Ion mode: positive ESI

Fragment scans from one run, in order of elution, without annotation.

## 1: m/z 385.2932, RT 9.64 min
[385.2926 9999]
[383.3169 1194]
[365.3083 970]
[209.0773 870]
[121.0312 721]
[268.0621 671]
[309.0682 622]
[318.9863 622]
[123.0419 547]
[383.1689 522]
[211.0935 473]
[261.1056 473]
[351.2702 448]
[240.1310 423]

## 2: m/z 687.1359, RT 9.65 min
[685.4403 9999]
[687.1318 8420]
[684.4601 2773]
[685.5253 2328]
[683.9868 2054]
[359.8064 1848]
[237.0884 1472]
[295.1013 1472]
[683.4863 1472]
[137.1048 1437]
[267.1809 1437]
[273.1785 1335]
[190.8994 1266]
[227.8082 1266]

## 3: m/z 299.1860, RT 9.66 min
[299.1819 9999]
[253.1766 1062]
[223.1204 914]
[239.1620 796]
[178.1268 708]
[188.1234 619]
[256.2587 561]
[297.2393 501]
[133.0605 472]
[283.1628 472]

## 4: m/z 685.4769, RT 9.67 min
[682.4617 9999]
[403.2493 9761]
[248.1638 8093]
[247.1563 7854]
[258.1680 7854]
[683.4460 7854]
[679.4883 7616]
[228.8214 7378]
[535.3276 7378]
[339.1330 7144]
[369.9178 7144]
[333.1741 6906]
[683.9680 6906]
[483.3519 6668]

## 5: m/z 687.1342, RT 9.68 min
[687.1335 9999]
[685.4545 2017]
[685.4381 1982]
[684.4601 1717]
[684.9640 1557]
[186.1233 920]
[403.2502 885]
[685.1293 849]
[247.8399 778]
[685.5142 778]
[247.8258 655]
[309.2998 655]
[683.5190 619]
[325.2221 602]

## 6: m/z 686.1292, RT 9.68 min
[683.4696 9999]
[380.2553 8361]
[683.9730 7704]
[684.4614 7543]
[109.0933 6066]
[302.2033 6066]
[598.8287 5902]
[117.0970 5738]
[249.9141 5573]
[554.8823 5573]
[684.3763 5573]
[305.8643 5409]
[215.1511 5245]
[377.2132 5245]

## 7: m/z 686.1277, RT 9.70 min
[686.1356 9999]
[684.4587 3933]
[531.6945 2697]
[683.4888 2416]
[683.5636 2359]
[404.2474 2079]
[554.3935 1966]
[350.9997 1910]
[307.2091 1854]
[358.2274 1854]
[567.7198 1854]
[577.2332 1798]
[181.1570 1742]
[204.1483 1742]

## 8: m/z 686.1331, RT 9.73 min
[684.4594 9999]
[684.5097 7393]
[683.4884 4957]
[683.5898 4089]
[248.1672 3999]
[305.8637 3738]
[683.5364 3652]
[89.0616 3478]
[514.3713 3304]
[676.7744 3217]
[115.0748 3043]
[157.0929 3043]
[292.2420 3043]
[99.0756 2957]

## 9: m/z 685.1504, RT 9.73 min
[682.4779 9999]
[137.0939 8643]
[217.1185 7796]
[271.1717 7118]
[429.2982 6948]
[683.4725 6779]
[344.7706 6271]
[267.8727 6101]
[401.2382 5932]
[387.2563 5423]
[322.0143 5084]
[344.0607 4915]
[520.0402 4745]
[626.5773 4745]

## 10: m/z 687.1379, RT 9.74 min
[687.1382 9999]
[685.4342 1669]
[685.4757 1615]
[684.9661 1066]
[684.4622 969]
[248.1648 560]
[683.4826 485]
[325.2166 463]
[670.4689 452]
[683.9772 452]
[264.1685 441]
[99.0824 420]
[632.5379 409]
[641.9330 398]

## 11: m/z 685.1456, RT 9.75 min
[215.1458 9999]
[683.5349 7340]
[682.9799 7185]
[683.3389 6715]
[137.1092 6403]
[660.8480 6403]
[365.7410 6248]
[306.2054 5778]
[681.3668 5624]
[99.0815 5154]
[403.2385 5154]
[496.3341 5154]
[331.2307 5000]
[578.2089 5000]

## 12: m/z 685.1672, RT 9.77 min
[683.5268 9999]
[305.8735 9046]
[117.0917 8412]
[267.1729 7935]
[596.0770 7301]
[580.6499 6668]
[682.9601 6668]
[153.0598 6191]
[667.7960 6191]
[214.1170 5557]
[463.2887 5557]
[233.1705 5395]
[651.4390 5395]
[271.1298 5238]

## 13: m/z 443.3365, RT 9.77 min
[443.3333 9999]
[441.2477 1763]
[441.3195 1485]
[441.2011 934]
[182.0888 616]
[251.0979 616]
[404.8838 616]
[259.1070 531]
[277.0144 531]
[309.0289 510]
[205.9966 488]
[375.0042 488]
[412.3332 467]
[227.1053 446]

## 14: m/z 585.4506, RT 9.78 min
[585.4501 9999]
[583.3665 579]
[175.1199 545]
[223.0956 533]
[554.3932 394]
[288.8368 382]
[349.1974 382]
[418.1967 336]
[418.9792 336]
[217.1038 313]
[551.3530 313]
[515.0142 301]
[137.0589 290]
[246.0476 290]

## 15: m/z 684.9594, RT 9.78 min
[244.1621 9999]
[305.8708 8764]
[683.4452 4536]
[181.0827 4433]
[682.4889 4123]
[368.9539 3918]
[684.9664 3918]
[682.7451 3608]
[681.5380 3506]
[101.0949 3401]
[306.2094 3298]
[381.2533 3298]
[229.9125 3093]
[253.1845 3093]

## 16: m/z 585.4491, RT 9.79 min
[585.4490 9999]
[82.9453 462]
[357.1563 453]
[583.3185 425]
[80.9463 351]
[248.8523 351]
[529.3824 323]
[318.9995 295]
[582.2552 295]
[565.8806 277]
[321.1672 249]
[250.8548 240]
[370.9314 240]
[583.4030 240]

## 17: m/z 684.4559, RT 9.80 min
[668.4158 9999]
[681.4624 9818]
[505.3419 8568]
[604.5382 7680]
[682.4738 7499]
[681.7930 7319]
[681.8657 7319]
[668.9779 7143]
[325.2180 6606]
[205.1537 6430]
[680.4569 6069]
[476.3462 5893]
[309.2238 5537]
[286.8583 5356]

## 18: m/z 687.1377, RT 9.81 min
[687.1353 9999]
[684.9578 1296]
[685.4640 1170]
[684.4689 1044]
[305.8695 489]
[243.1537 437]
[409.2581 378]
[175.1270 370]
[81.0282 363]
[271.1579 356]
[679.4614 356]
[471.8158 341]
[685.3768 333]
[661.7421 281]

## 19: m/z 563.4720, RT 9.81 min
[281.2947 9999]
[563.4656 6039]
[237.1110 5785]
[209.1185 5318]
[282.2860 2892]
[293.1743 2807]
[210.1191 2339]
[561.4035 1957]
[181.1241 1872]
[411.2159 1829]
[339.1369 1787]
[226.0979 1574]
[213.0203 1532]
[241.9895 1532]

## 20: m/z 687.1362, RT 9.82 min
[687.1366 9999]
[685.4367 1592]
[684.9645 1229]
[684.4605 1017]
[685.5259 574]
[305.8717 355]
[233.1716 307]
[662.4542 273]
[157.1051 260]
[685.2128 260]
[355.2333 253]
[264.1654 246]
[293.2026 246]
[331.2147 246]

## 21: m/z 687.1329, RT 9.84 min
[687.1345 9999]
[685.4545 1191]
[684.4578 1049]
[685.4177 709]
[247.8310 652]
[684.9619 624]
[215.1430 614]
[117.0976 491]
[685.2051 463]
[683.5710 454]
[516.8442 444]
[389.2382 435]
[267.1765 425]
[505.3355 397]

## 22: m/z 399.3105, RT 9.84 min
[399.3085 9999]
[397.2947 1113]
[378.0011 629]
[132.9875 471]
[397.3311 363]
[367.9972 338]
[377.0044 314]
[135.0084 302]
[333.1547 302]
[115.9402 290]
[348.9858 278]
[359.2219 278]
[233.0004 266]
[223.1393 254]

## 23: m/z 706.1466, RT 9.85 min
[706.1450 9999]
[703.4990 3587]
[324.8853 2152]
[704.4992 1814]
[553.8681 1772]
[554.3860 1687]
[565.7159 1561]
[698.2078 1519]
[539.0344 1434]
[576.0150 1434]
[374.8869 1392]
[679.6913 1392]
[473.3090 1350]
[589.7083 1350]

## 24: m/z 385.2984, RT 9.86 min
[383.2794 9999]
[311.1520 7287]
[218.9218 6268]
[193.0849 5590]
[244.0436 5083]
[325.1215 5083]
[327.2686 5083]
[383.2402 4575]
[383.3159 4066]
[178.8820 3558]
[241.0730 3558]
[383.1631 3558]
[148.9832 3388]
[149.0588 3388]

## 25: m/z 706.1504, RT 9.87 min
[706.1457 9999]
[203.0471 1646]
[704.5039 1438]
[351.2416 1369]
[687.1448 1230]
[661.4604 1137]
[703.4944 1113]
[703.4161 1044]
[703.5439 974]
[115.0738 881]
[251.1357 858]
[215.0331 835]
[293.6987 835]
[454.9609 812]

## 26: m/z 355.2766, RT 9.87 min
[355.2801 9999]
[353.2634 1849]
[353.1983 1506]
[123.0403 1130]
[189.1207 1096]
[190.8961 959]
[332.8954 925]
[267.1487 856]
[269.1074 719]
[222.1168 685]
[217.1019 651]
[181.0760 582]
[246.9918 582]
[349.1506 548]

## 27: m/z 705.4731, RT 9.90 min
[705.4712 9999]
[247.8291 5937]
[203.0501 5101]
[454.2896 5000]
[115.0740 4893]
[474.9731 4893]
[686.7972 3854]
[259.0987 3750]
[108.0894 3542]
[437.2807 3542]
[273.1875 3334]
[425.2865 3334]
[676.8163 3334]
[703.4362 3228]

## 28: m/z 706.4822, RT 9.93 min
[706.4793 9999]
[704.5098 1576]
[703.9955 1401]
[661.4504 1031]
[687.1326 895]
[686.8040 739]
[703.5065 681]
[235.1664 662]
[267.1818 642]
[272.3433 642]
[646.6552 642]
[186.1138 622]
[336.7227 622]
[456.9507 622]

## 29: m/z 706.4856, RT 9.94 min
[706.4831 9999]
[186.1219 903]
[203.0540 766]
[702.9529 647]
[703.5524 611]
[703.4774 529]
[704.8371 520]
[703.9651 511]
[504.3336 483]
[467.3099 474]
[389.2686 456]
[173.1166 410]
[247.8285 410]
[325.2271 401]

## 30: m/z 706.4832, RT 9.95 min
[706.4814 9999]
[704.4917 624]
[603.4127 434]
[267.1804 398]
[703.5175 398]
[278.9346 371]
[203.0607 362]
[678.0226 362]
[524.8988 352]
[254.1817 344]
[642.4551 344]
[612.6365 334]
[313.1963 326]
[390.2821 326]

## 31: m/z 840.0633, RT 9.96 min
[840.0596 9999]
[309.2790 2159]
[760.4957 2093]
[837.2485 1528]
[398.2226 1295]
[173.0799 1262]
[244.1714 1262]
[599.0566 1262]
[576.9172 1229]
[837.7778 1196]
[351.1940 1163]
[837.6069 1096]
[756.0225 1063]
[283.1086 1030]

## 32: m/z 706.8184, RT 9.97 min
[706.8190 9999]
[307.7191 549]
[702.9709 549]
[705.2132 520]
[664.5195 506]
[181.0888 491]
[517.1291 491]
[703.6666 491]
[305.8717 477]
[215.1448 462]
[307.2512 462]
[389.2548 462]
[698.6450 448]
[286.8578 433]

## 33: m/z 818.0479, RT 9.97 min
[818.0560 9999]
[738.4891 2369]
[649.0626 2030]
[814.5891 1992]
[123.1210 1428]
[89.0597 1315]
[400.7591 1166]
[195.1592 1090]
[371.2390 1090]
[377.2040 1090]
[556.8574 1090]
[254.2486 1052]
[796.0578 1052]
[816.1215 1052]

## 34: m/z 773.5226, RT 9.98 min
[773.5169 9999]
[770.0244 1720]
[133.0896 1338]
[128.0733 1210]
[729.0040 1210]
[309.2872 1083]
[241.1537 987]
[282.0406 987]
[720.1558 955]
[769.7210 955]
[229.8061 923]
[448.5285 892]
[483.3519 892]
[533.2647 892]

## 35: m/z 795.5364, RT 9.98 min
[795.5394 9999]
[793.5134 1432]
[789.7411 915]
[629.2639 868]
[775.6536 798]
[283.2607 751]
[309.2744 727]
[789.6469 727]
[794.0270 704]
[219.1341 680]
[487.3027 680]
[761.2579 680]
[625.0128 657]
[645.8820 657]

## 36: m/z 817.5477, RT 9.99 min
[817.5424 9999]
[99.0796 1261]
[598.2351 870]
[298.9075 848]
[815.5721 826]
[417.4935 761]
[695.3906 739]
[316.9641 717]
[355.3297 717]
[487.3313 652]
[815.2009 652]
[416.2398 630]
[196.1323 587]
[367.2010 565]

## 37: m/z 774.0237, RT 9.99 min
[774.0166 9999]
[771.5145 8910]
[309.2797 7716]
[739.0007 5218]
[284.2400 3913]
[286.8920 3477]
[454.2635 3477]
[269.0911 3368]
[190.1628 3261]
[248.8572 3261]
[190.0086 3042]
[346.7891 3042]
[715.4660 3042]
[229.1454 2935]

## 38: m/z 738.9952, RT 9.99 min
[739.0059 9999]
[736.4730 6249]
[736.9851 5714]
[351.1431 3484]
[531.3643 3304]
[466.2904 3125]
[737.3601 3037]
[522.9027 2769]
[555.3701 2769]
[736.0386 2769]
[737.4119 2679]
[735.6689 2589]
[689.4014 2412]
[344.1774 2322]

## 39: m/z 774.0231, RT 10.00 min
[774.0198 9999]
[309.2735 1823]
[739.0002 1242]
[579.3863 1104]
[724.7990 1022]
[738.5125 1022]
[685.4430 994]
[772.5116 994]
[771.0290 966]
[283.2694 912]
[309.2369 856]
[592.9989 829]
[261.1354 801]
[284.2752 801]

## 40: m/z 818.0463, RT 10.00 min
[818.0488 9999]
[815.0377 1146]
[814.5320 1056]
[799.5129 831]
[716.9691 787]
[815.6203 787]
[670.4466 742]
[396.3727 719]
[545.3673 674]
[640.9404 674]
[316.1539 652]
[178.0139 607]
[815.4988 607]
[153.0789 584]

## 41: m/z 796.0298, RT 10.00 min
[796.0294 9999]
[793.4282 1681]
[309.2735 1168]
[760.9954 1168]
[792.0468 1168]
[311.8781 997]
[367.1644 968]
[128.1107 884]
[656.7275 884]
[231.0827 826]
[356.9734 826]
[429.2552 826]
[654.6693 826]
[656.9156 798]

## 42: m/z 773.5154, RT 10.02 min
[773.5162 9999]
[309.2756 2715]
[770.7098 2140]
[770.1360 1852]
[770.4500 1852]
[181.1341 1482]
[178.1236 1357]
[729.4850 1317]
[324.0421 1235]
[727.4976 1193]
[179.1072 1152]
[198.0629 1152]
[581.3348 1111]
[295.1472 1070]

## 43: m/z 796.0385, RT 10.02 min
[796.0380 9999]
[716.4877 1972]
[276.9023 1659]
[789.5522 1479]
[380.2519 1434]
[402.9477 1434]
[309.2903 1389]
[215.0683 1345]
[437.2248 1345]
[716.9898 1301]
[793.3765 1301]
[784.5645 1256]
[793.0650 1256]
[754.2437 1211]

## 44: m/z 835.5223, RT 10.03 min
[173.0791 9999]
[751.5040 976]
[752.5070 638]
[753.0159 571]
[751.9977 561]
[773.5267 396]
[774.0694 387]
[174.0796 377]
[443.0878 367]
[815.5681 348]
[833.5610 329]
[171.0586 319]
[796.5635 319]
[255.0546 280]

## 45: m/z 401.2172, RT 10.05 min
[399.3082 9999]
[353.6827 1054]
[352.6788 1041]
[389.7095 817]
[278.0787 646]
[342.0153 553]
[353.1811 514]
[375.1802 448]
[280.0799 408]
[373.7947 408]
[262.0476 395]
[354.1785 382]
[354.6827 369]
[133.9762 356]

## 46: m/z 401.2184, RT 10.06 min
[399.3082 9999]
[352.6775 2824]
[353.6770 1406]
[377.9929 890]
[353.1812 864]
[389.6960 684]
[354.1958 503]
[115.9629 490]
[318.1288 490]
[347.1449 490]
[165.0080 452]
[368.0051 452]
[190.9028 439]
[247.0270 439]

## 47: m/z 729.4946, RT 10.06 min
[685.4343 9999]
[686.4384 5732]
[687.4454 1067]
[729.4991 641]

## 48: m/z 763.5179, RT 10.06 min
[101.0719 9999]
[760.5140 5165]
[761.0123 3637]
[706.1482 2629]
[761.5161 1948]
[706.4858 1902]
[762.0173 1760]
[102.0744 1478]
[309.2827 986]
[729.9918 939]
[310.2812 868]
[554.3583 868]
[760.0044 821]
[283.2710 798]

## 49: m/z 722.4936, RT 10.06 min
[685.4367 9999]
[686.4377 2981]
[663.4594 1636]
[495.2656 1061]
[607.3908 944]
[664.4582 931]
[551.3246 793]
[608.3891 478]
[327.0758 409]
[439.2074 360]
[685.3633 328]
[687.4440 296]
[719.4948 271]
[552.3350 239]

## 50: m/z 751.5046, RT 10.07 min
[751.5059 9999]
[749.8443 2276]
[685.4261 1969]
[749.5342 1509]
[672.9631 1483]
[686.4348 1279]
[749.1665 1202]
[86.1000 1151]
[622.4067 1023]
[720.9866 895]
[87.0547 870]
[440.2498 844]
[726.0034 818]
[749.9902 793]

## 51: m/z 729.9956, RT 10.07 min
[685.4367 9999]
[686.4415 7480]
[687.4438 1608]
[729.9979 1183]
[688.4495 314]
[726.5040 279]
[706.8184 263]

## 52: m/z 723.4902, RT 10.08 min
[685.4375 9999]
[686.4395 4414]
[663.4540 1385]
[551.3276 762]
[607.3915 749]
[495.2640 726]
[687.4449 709]
[664.4534 679]
[439.2054 491]
[496.2669 392]
[685.5122 353]
[703.4491 224]
[706.4796 224]
[440.2110 211]

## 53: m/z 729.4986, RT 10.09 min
[685.4348 9999]
[686.4393 5283]
[687.4449 2040]
[729.4950 1427]
[725.8269 627]
[726.1724 489]
[725.4896 482]
[688.4441 400]
[706.1530 297]
[703.4447 230]
[727.4830 209]

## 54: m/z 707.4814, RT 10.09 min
[707.4775 9999]
[551.3250 2491]
[608.4108 2175]
[663.4423 2104]
[705.4715 2104]
[705.4997 1895]
[495.2632 1860]
[607.3938 1789]
[664.4465 1684]
[248.1650 1543]
[704.4886 1473]
[309.2792 1403]
[552.3224 1403]
[137.1053 1228]

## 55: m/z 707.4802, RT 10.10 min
[707.4843 9999]
[663.4460 2705]
[495.2652 2344]
[705.8136 2224]
[551.3414 2198]
[705.4951 2078]
[175.1318 1933]
[607.3992 1425]
[439.2118 1280]
[543.3756 1256]
[267.1761 1208]
[496.3344 1208]
[525.8508 1184]
[383.1422 1039]

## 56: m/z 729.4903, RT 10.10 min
[685.4374 9999]
[686.4390 5663]
[687.4461 1188]
[729.4968 961]
[726.5009 344]
[725.8281 311]
[725.4858 232]
[688.4470 202]

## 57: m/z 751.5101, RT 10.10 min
[751.5074 9999]
[749.5030 3691]
[309.2741 2010]
[749.8399 1900]
[686.4247 1377]
[716.0224 1322]
[710.4802 1240]
[748.2661 1212]
[747.5218 1157]
[585.2648 854]
[534.8349 826]
[749.1646 826]
[107.9674 744]
[283.2589 716]

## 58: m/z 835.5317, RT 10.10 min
[173.0790 9999]
[752.0021 1312]
[174.0830 1168]
[751.5065 827]
[175.1086 525]
[833.0425 459]
[686.4296 407]
[802.0982 394]
[680.3998 381]
[804.5329 381]
[776.5411 367]
[561.3843 354]
[680.9518 354]
[832.9360 341]

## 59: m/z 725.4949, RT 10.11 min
[685.4357 9999]
[686.4386 4272]
[725.5016 1065]
[687.4393 1016]
[495.2629 627]
[551.3212 561]
[663.4504 510]
[664.4578 478]
[439.2069 420]
[496.2688 265]
[552.3295 256]
[607.3929 256]

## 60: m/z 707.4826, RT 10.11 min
[707.4803 9999]
[663.4442 2382]
[705.8332 1167]
[551.3261 1152]
[81.0318 1057]
[705.4832 1041]
[415.9363 820]
[415.2639 789]
[495.2696 773]
[675.8546 725]
[439.2022 710]
[672.4647 694]
[704.5339 662]
[293.1947 615]

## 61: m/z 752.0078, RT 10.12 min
[752.0087 9999]
[750.1715 2023]
[87.0525 1686]
[749.5021 1502]
[750.5007 1442]
[495.2728 1380]
[621.4476 1318]
[309.2716 1288]
[709.4981 1226]
[176.0404 1196]
[685.4396 1134]
[534.8600 1042]
[448.9332 1012]
[706.8529 1012]

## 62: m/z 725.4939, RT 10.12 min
[685.4375 9999]
[686.4378 4001]
[725.4929 1144]
[687.4415 725]
[551.3286 600]
[495.2634 588]
[663.4546 435]
[607.3969 399]
[664.4515 338]
[552.3314 322]
[327.1158 266]
[706.1456 258]
[665.4547 242]
[439.1942 230]

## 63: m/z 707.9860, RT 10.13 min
[706.4811 9999]
[706.1492 8656]
[707.9829 4511]
[663.4635 765]
[99.0816 518]
[309.2738 481]
[117.0934 467]
[389.2521 394]
[705.4836 394]
[551.3290 343]
[705.1670 343]
[351.2389 306]
[175.1318 292]
[293.1881 292]

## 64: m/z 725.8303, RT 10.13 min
[685.4326 9999]
[686.4363 3047]
[725.8256 1610]
[687.4420 1355]
[607.3842 459]
[495.2678 419]
[327.0791 401]
[706.4764 378]
[439.2059 360]
[383.1340 355]
[724.0085 337]
[723.1750 320]
[440.1910 285]
[663.4474 273]

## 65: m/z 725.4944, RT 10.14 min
[685.4343 9999]
[686.4357 2768]
[725.4963 2020]
[663.4482 1328]
[687.4426 732]
[551.3223 692]
[383.1403 565]
[723.4965 469]
[664.4465 453]
[722.9767 398]
[607.3940 374]
[389.2562 358]
[309.2725 342]
[723.7426 334]

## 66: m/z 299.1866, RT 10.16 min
[299.1864 9999]
[253.1805 1207]
[91.0702 654]
[177.1126 613]
[193.1272 572]
[169.0190 532]
[257.0241 511]
[188.0884 491]
[125.0510 470]
[165.0226 470]
[242.0352 470]
[90.9776 429]
[119.0102 368]
[171.0007 327]

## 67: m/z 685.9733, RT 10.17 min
[685.9686 9999]
[309.2868 2322]
[351.2236 1990]
[684.4670 1990]
[683.9666 1801]
[683.5229 1753]
[683.9987 1705]
[525.3550 1516]
[453.2828 1422]
[349.1917 1374]
[683.5609 1327]
[166.1318 1279]
[373.2474 1279]
[634.4255 1279]

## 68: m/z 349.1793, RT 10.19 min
[349.1837 9999]
[251.1302 433]
[121.0788 401]
[166.0922 336]
[261.0689 303]
[209.0764 282]
[115.9639 260]
[185.0722 238]
[130.0399 217]
[182.8701 217]
[244.9002 217]
[327.8678 217]
[193.0728 206]
[286.9969 206]

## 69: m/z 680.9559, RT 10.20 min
[677.4406 9999]
[467.3181 8881]
[267.1809 8326]
[605.4494 7220]
[663.4620 7032]
[664.4324 7032]
[552.3267 6110]
[679.4218 6110]
[350.9918 5738]
[632.8729 5738]
[678.9345 5738]
[679.3464 5738]
[181.9989 5555]
[344.0307 5367]

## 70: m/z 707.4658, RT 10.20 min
[117.0919 9999]
[233.1704 9041]
[445.2761 7887]
[650.4677 7116]
[273.2002 6924]
[287.1725 6733]
[667.2115 6537]
[701.9821 6537]
[692.6864 6154]
[115.0763 5770]
[336.6985 5770]
[429.2933 5770]
[454.9681 5770]
[590.3743 5387]

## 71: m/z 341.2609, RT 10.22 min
[339.2462 9999]
[163.0605 7271]
[95.0147 6589]
[119.0587 6359]
[327.1935 6359]
[339.3426 6359]
[204.9868 6133]
[272.9772 5681]
[249.1467 5451]
[250.9807 5451]
[219.1348 5225]
[178.1578 5000]
[184.8820 4318]
[314.8892 4318]

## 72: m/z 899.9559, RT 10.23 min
[899.9578 9999]
[394.3598 2275]
[732.6425 1604]
[243.1705 1492]
[661.8201 1306]
[273.0954 1193]
[323.0875 1193]
[735.0583 1193]
[393.0238 1156]
[681.0106 1156]
[815.4948 1119]
[351.7336 1082]
[854.5516 1082]
[213.1462 1044]

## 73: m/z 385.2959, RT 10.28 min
[385.2947 9999]
[383.2874 1970]
[383.1832 566]
[160.9828 511]
[323.0962 511]
[150.9401 493]
[297.2848 493]
[383.2147 493]
[147.0025 456]
[283.0351 456]
[135.0077 438]
[101.0717 420]
[216.9870 402]
[366.1670 402]

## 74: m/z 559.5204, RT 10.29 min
[559.5184 9999]
[282.2787 835]
[281.2969 763]
[321.1729 311]
[518.9784 239]
[231.0634 201]
[286.9992 194]
[268.1114 181]
[281.2621 162]
[419.2751 149]
[557.0470 149]
[123.0803 142]
[167.0712 142]
[195.1160 142]

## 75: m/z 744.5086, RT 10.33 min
[725.8225 9999]
[744.5021 8959]
[726.1617 8332]
[327.1809 5000]
[302.2081 4583]
[726.4932 4480]
[99.0788 4063]
[173.0820 3853]
[258.1431 3543]
[729.0191 3436]
[741.9783 3436]
[708.4872 3333]
[369.0021 3230]
[193.1122 3125]

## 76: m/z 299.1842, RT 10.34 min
[299.1866 9999]
[253.1730 1111]
[297.2043 1111]
[241.1337 672]
[283.1810 620]
[132.9802 594]
[189.1378 594]
[297.1314 594]
[297.3068 543]
[90.9752 517]
[256.2629 465]
[225.9194 439]
[253.0407 413]

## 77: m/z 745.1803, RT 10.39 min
[745.1757 9999]
[726.1716 5207]
[743.4867 3181]
[732.2094 2066]
[648.5342 1818]
[115.0747 1611]
[632.4548 1570]
[410.7693 1528]
[725.4852 1528]
[726.4644 1528]
[743.0208 1405]
[743.2005 1323]
[117.0931 1239]
[401.2193 1239]

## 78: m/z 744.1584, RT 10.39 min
[389.2445 9999]
[339.2119 7608]
[725.4685 7608]
[298.8704 7174]
[377.2250 7174]
[407.2534 6307]
[740.4454 6307]
[741.1955 6307]
[484.2758 6087]
[737.1774 6087]
[261.1339 5870]
[670.9498 5870]
[726.1633 5870]
[457.0997 5433]

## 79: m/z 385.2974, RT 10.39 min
[383.1974 9999]
[383.2878 9108]
[134.9997 7503]
[270.0508 4465]
[221.0118 3215]
[336.1960 3215]
[338.8353 3215]
[321.1602 3035]
[201.0440 2858]

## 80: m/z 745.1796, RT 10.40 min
[745.1715 9999]
[743.0060 1223]
[173.0802 1202]
[742.8568 1118]
[743.5239 949]
[235.1365 801]
[743.5739 780]
[389.2510 760]
[742.7548 760]
[743.4108 696]
[700.9796 675]
[123.0397 654]
[709.9863 654]
[101.0961 633]

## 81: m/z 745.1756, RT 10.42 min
[745.1768 9999]
[273.1891 1133]
[408.2660 850]
[561.9940 810]
[193.1160 749]
[447.2920 749]
[743.5366 709]
[738.1861 688]
[741.8093 688]
[681.7194 627]
[725.8097 607]
[691.8127 587]
[101.0935 567]
[685.4509 567]

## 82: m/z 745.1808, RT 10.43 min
[745.1761 9999]
[742.5032 674]
[725.4940 567]
[215.1463 508]
[743.0217 449]
[279.1976 437]
[329.8738 414]
[293.3470 378]
[488.2267 366]
[698.7729 355]
[271.8310 343]
[742.8737 319]
[157.1032 307]
[217.1019 307]

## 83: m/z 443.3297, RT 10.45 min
[443.3362 9999]
[441.2078 1177]
[441.3365 1113]
[190.1028 778]
[251.1368 672]
[255.0721 651]
[175.0377 588]
[359.0268 567]
[423.0076 546]
[149.0980 525]
[162.9511 525]
[207.0533 504]
[237.0061 504]
[198.9459 462]

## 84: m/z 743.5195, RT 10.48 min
[741.5255 9999]
[741.0981 6664]
[213.0558 5605]
[740.1254 5454]
[429.3643 5151]
[402.1554 4848]
[679.9597 4848]
[739.8340 4697]
[215.0286 4545]
[685.4171 4243]
[740.4984 4091]
[323.1859 3940]
[454.3328 3789]
[456.2989 3789]

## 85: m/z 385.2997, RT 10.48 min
[385.2952 9999]
[383.2796 1339]
[80.9496 774]
[383.2119 709]
[223.0924 433]
[383.2505 433]
[341.1971 394]
[339.1099 341]
[123.0352 315]
[132.9859 315]
[211.1089 315]
[217.0796 289]
[262.9695 289]
[382.1886 289]

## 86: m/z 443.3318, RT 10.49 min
[443.3342 9999]
[247.1431 483]
[396.9641 483]
[251.1353 446]
[441.1899 428]
[223.1306 409]
[256.1390 409]
[402.0044 409]
[226.9500 390]
[441.3370 390]
[238.9282 372]
[349.3672 334]
[380.9540 334]
[80.9486 316]

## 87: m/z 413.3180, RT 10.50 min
[137.0588 9999]
[246.9574 8436]
[388.7881 8120]
[275.1204 7809]
[388.9017 7499]
[253.0334 7183]
[374.9999 7183]
[226.9929 6873]
[287.0892 6873]
[411.3125 6873]
[245.0691 6563]
[349.8073 6563]
[177.0124 5936]
[233.0015 5936]
